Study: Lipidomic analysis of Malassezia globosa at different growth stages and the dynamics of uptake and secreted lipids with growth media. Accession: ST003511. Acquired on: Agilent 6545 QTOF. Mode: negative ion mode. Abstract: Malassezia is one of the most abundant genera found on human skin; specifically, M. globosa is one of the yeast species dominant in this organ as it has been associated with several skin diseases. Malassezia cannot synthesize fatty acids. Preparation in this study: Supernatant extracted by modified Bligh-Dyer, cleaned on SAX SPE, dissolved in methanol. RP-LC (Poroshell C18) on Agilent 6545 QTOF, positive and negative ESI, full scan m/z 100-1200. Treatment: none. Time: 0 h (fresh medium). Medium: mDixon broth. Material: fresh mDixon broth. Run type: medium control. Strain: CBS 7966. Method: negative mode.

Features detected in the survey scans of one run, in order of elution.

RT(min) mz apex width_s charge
5.60 116.026 1.3e3 3 -
5.60 247.024 1.1e3 4 -
5.60 233.009 1.2e3 10 -
5.63 247.022 1.3e3 3 -
5.63 147.009 1.3e3 9 -
5.64 617.392 1.1e3 3 -
5.65 119.025 1.4e3 7 -
5.67 982.990 2.1e3 13 -
5.68 146.966 1.2e3 8 -
5.72 277.218 2.4e3 8 -
5.73 107.025 1.4e3 7 -
5.73 247.024 1.1e3 8 -
5.73 191.017 1.0e3 2 -
5.77 386.222 1.1e3 4 -
5.77 463.291 1.3e3 4 1
5.77 218.031 1.2e3 15 -
5.77 518.108 1.2e3 5 -
5.77 121.041 1.0e3 9 -
5.78 425.254 1.9e3 2 -
5.79 387.219 1.5e3 5 -
5.80 225.796 1.2e3 2 -
5.80 191.016 1.0e3 4 -
5.83 174.024 1.4e3 5 -
5.83 232.013 1.1e3 2 -
5.85 969.602 1.4e3 4 -
5.85 617.392 1.4e3 5 -
5.87 661.419 2.0e3 6 1
5.87 246.027 1.3e3 2 -
5.88 925.575 2.5e3 4 1
5.88 881.550 2.4e3 5 -
5.88 175.004 2.0e3 4 -
5.89 882.554 1.2e3 5 1
5.90 204.018 3.0e3 25 -
5.90 705.445 2.9e3 5 1
5.90 793.497 3.1e3 5 -
5.90 428.302 1.5e3 5 -
5.91 749.471 3.3e3 5 1
5.91 341.309 1.1e3 5 -
5.92 376.264 1.1e3 2 -
5.92 794.501 1.6e3 4 -
5.92 838.527 1.5e3 5 -
5.92 408.275 1.3e3 3 -
5.92 366.284 1.3e3 3 -
5.93 139.007 1.5e3 3 -
5.93 469.281 1.2e3 5 1
5.93 384.295 1.1e3 4 -
5.93 187.003 1.0e3 9 -
5.94 293.179 1.1e3 4 -
5.94 427.306 1.1e3 4 -
5.94 277.218 1.4e3 6 -
5.95 354.303 1.5e3 4 -
5.95 106.041 1.0e3 5 -
5.99 247.024 1.2e3 9 -
6.01 513.304 1.3e3 4 1
6.02 513.308 1.3e3 4 1
6.05 139.008 1.0e3 3 -
6.06 841.555 1.3e3 4 -
6.06 797.529 2.4e3 4 1
6.06 557.332 1.9e3 3 -
6.06 248.025 1.8e3 2 -
6.10 293.180 1.1e3 6 -
6.10 139.007 1.1e3 3 -
6.12 112.006 1.3e3 2 -
6.14 174.829 1.4e3 5 -
6.15 175.021 1.3e3 9 -
6.15 233.009 1.2e3 6 -
6.15 231.012 1.1e3 3 -
6.15 146.013 1.0e3 3 -
6.15 247.024 1.3e3 6 -
6.16 202.019 3.0e3 6 -
6.16 130.996 2.5e3 21 -
6.16 982.989 2.1e3 5 -
6.16 174.007 1.2e3 5 -
6.17 130.000 1.5e3 6 -
6.18 174.024 1.1e3 4 -
6.19 116.026 1.3e3 3 -
6.20 107.025 1.6e3 2 -
6.20 265.149 1.3e3 6 -
6.21 457.242 1.6e3 6 -
6.21 456.245 1.3e3 5 -
6.21 283.245 1.1e3 2 -
6.21 417.323 1.2e3 3 -
6.21 321.207 1.1e3 3 -
6.22 293.178 2.3e3 4 -
6.22 409.280 1.8e3 3 -
6.22 412.239 1.7e3 5 -
6.22 223.029 1.6e3 4 -
6.22 239.060 1.6e3 4 -
6.22 421.228 1.3e3 3 -
6.23 109.041 1.8e3 5 -
6.23 423.295 1.4e3 3 1
6.23 395.264 1.2e3 3 -
6.23 413.236 3.0e3 4 1
6.23 507.444 1.7e3 2 -
6.24 410.281 1.2e3 1 -
6.24 371.263 1.0e3 4 -
6.27 125.899 1.9e3 11 -
6.28 246.027 1.3e3 9 -
6.29 220.028 1.2e3 3 -
6.31 115.920 1.0e3 11 -
6.31 247.025 1.4e3 10 -
6.31 129.021 1.3e3 4 -
6.33 303.234 3.1e3 3 1
6.34 146.012 1.2e3 3 -
6.34 822.589 1.1e3 4 1
6.35 982.991 2.3e3 8 -
6.35 249.021 1.7e3 7 -
6.35 779.549 1.5e3 4 1
6.35 248.025 2.1e3 6 -
6.35 201.022 1.5e3 8 -
6.35 174.024 1.3e3 4 -
6.35 380.318 1.1e3 5 -
6.36 147.009 1.4e3 8 -
6.36 297.245 1.8e3 3 -
6.37 168.836 2.1e3 10 -
6.37 233.009 1.8e3 7 -
6.38 175.004 1.9e3 6 -
6.39 428.319 1.4e3 5 1
6.39 186.007 1.2e3 5 -
6.41 353.271 1.4e3 4 -
6.43 340.204 1.4e3 4 -
6.43 223.029 1.3e3 4 -
6.44 115.921 1.9e3 4 -
6.44 423.296 1.4e3 4 1
6.44 293.179 1.9e3 6 -
6.45 409.280 1.3e3 5 -
6.45 421.228 1.1e3 4 -
6.45 429.269 1.1e3 5 -
6.45 239.060 1.9e3 4 -
6.45 265.149 1.8e3 3 -
6.45 132.923 1.3e3 5 -
6.46 241.218 3.2e3 3 -
6.46 109.041 1.3e3 4 -
6.46 313.218 1.1e3 5 -
6.48 463.251 1.1e3 5 -
6.52 354.302 2.4e3 3 -
6.52 201.022 1.5e3 4 -
6.52 246.027 1.4e3 9 -
6.54 129.021 1.4e3 7 -
6.55 249.021 1.6e3 5 -
6.56 232.012 1.6e3 5 -
6.57 177.016 1.3e3 2 -
6.58 174.007 1.6e3 8 -
6.58 247.026 1.3e3 5 -
6.59 187.003 1.6e3 5 -
6.59 547.386 1.3e3 2 -
6.59 487.310 2.2e3 9 1
6.59 219.028 1.4e3 8 -
6.59 112.007 1.1e3 6 -
6.60 175.004 2.3e3 8 -
6.61 982.990 1.9e3 10 -
6.61 157.015 2.4e3 10 -
6.61 781.564 1.5e3 3 1
6.61 486.314 1.3e3 2 -
6.62 104.997 1.3e3 2 -
6.63 1045.643 1.5e3 2 -
6.64 143.901 1.8e3 4 -
6.64 165.041 1.1e3 7 -
6.65 105.017 2.0e3 8 -
6.65 1001.627 1.4e3 2 1
6.65 681.077 1.3e3 2 -
6.65 415.309 1.1e3 6 -
6.65 455.247 2.5e3 3 -
6.65 397.241 2.0e3 3 -
6.65 456.260 1.5e3 2 1
6.65 429.268 1.4e3 5 1
6.65 395.283 1.2e3 2 -
6.65 682.079 1.1e3 2 1
6.65 335.013 1.1e3 7 -
6.65 471.277 1.1e3 7 -
6.65 481.335 1.0e3 5 -
6.66 133.012 2.7e3 5 -
6.66 437.311 2.6e3 4 1
6.66 132.015 2.0e3 7 -
6.66 481.265 1.9e3 3 -
6.66 139.007 1.8e3 4 -
6.66 367.248 1.8e3 4 -
6.66 454.249 1.7e3 3 -
6.66 473.284 1.7e3 4 -
6.66 689.483 1.5e3 3 1
6.66 218.929 1.1e3 4 -
6.66 410.242 3.2e3 3 -
6.66 437.257 2.9e3 3 -
6.66 413.252 2.7e3 3 -
6.66 467.246 2.5e3 3 1
6.66 672.490 2.4e3 2 -
6.66 303.201 2.2e3 4 -
6.66 381.247 2.0e3 3 1
6.66 631.478 2.0e3 3 1
6.66 115.921 1.9e3 6 -
6.66 489.278 1.8e3 6 1
6.66 865.714 1.8e3 2 1
6.66 451.294 1.7e3 5 -
6.66 716.496 1.7e3 2 -
6.66 353.202 1.7e3 2 -
6.66 379.159 1.7e3 3 -
6.66 466.250 1.7e3 4 -
6.66 459.295 1.4e3 3 -
6.66 367.233 1.2e3 3 -
6.66 351.236 1.2e3 2 -
